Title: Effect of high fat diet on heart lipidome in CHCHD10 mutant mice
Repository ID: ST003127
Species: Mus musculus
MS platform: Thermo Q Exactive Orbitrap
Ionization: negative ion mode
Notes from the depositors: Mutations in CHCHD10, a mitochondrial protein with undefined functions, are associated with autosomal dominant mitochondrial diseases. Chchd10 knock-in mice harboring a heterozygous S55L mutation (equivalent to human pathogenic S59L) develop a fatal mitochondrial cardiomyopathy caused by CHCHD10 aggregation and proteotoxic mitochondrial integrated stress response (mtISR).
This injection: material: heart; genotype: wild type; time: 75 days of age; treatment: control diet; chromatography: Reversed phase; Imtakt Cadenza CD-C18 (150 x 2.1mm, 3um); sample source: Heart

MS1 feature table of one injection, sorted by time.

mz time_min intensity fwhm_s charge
890.687 22.21 2.2e5 11 1
1515.931 22.21 1.9e5 9 1
698.631 22.21 1.9e5 11 1
745.464 22.21 1.4e5 7 1
933.693 22.21 7.2e4 8 1
654.605 22.21 5.5e4 6 -
959.795 22.21 4.8e4 17 -
718.637 22.21 4.6e4 8 -
1389.884 22.21 4.4e4 7 -
932.776 22.23 2.0e5 9 1
807.684 22.23 1.7e5 7 1
765.522 22.23 1.2e5 9 -
1085.780 22.23 1.1e5 11 1
960.806 22.23 1.1e5 12 1
781.441 22.23 9.8e4 6 1
676.626 22.23 9.2e4 9 1
918.761 22.23 6.2e4 11 1
620.597 22.25 5.0e5 8 1
734.593 22.25 4.6e5 8 1
624.594 22.25 2.2e5 8 1
760.609 22.25 2.1e5 14 1
780.583 22.25 1.8e5 8 1
946.792 22.25 1.7e5 11 1
758.607 22.25 1.1e5 9 1
1278.181 22.25 4.9e4 5 -
642.587 22.25 4.8e4 5 -
1004.770 22.27 2.5e5 8 1
887.724 22.27 2.2e5 9 1
786.635 22.27 1.0e5 13 1
748.403 22.27 7.1e4 7 -
1415.900 22.27 7.0e4 8 1
761.528 22.27 5.6e4 6 -
878.663 22.27 5.4e4 8 1
904.713 22.27 4.9e4 7 -
870.705 22.27 4.5e4 11 1
650.610 22.29 4.3e5 11 1
1417.917 22.29 1.1e5 18 1
1023.760 22.29 4.6e4 7 1
1393.918 22.31 4.6e5 11 1
714.608 22.31 1.5e5 9 -
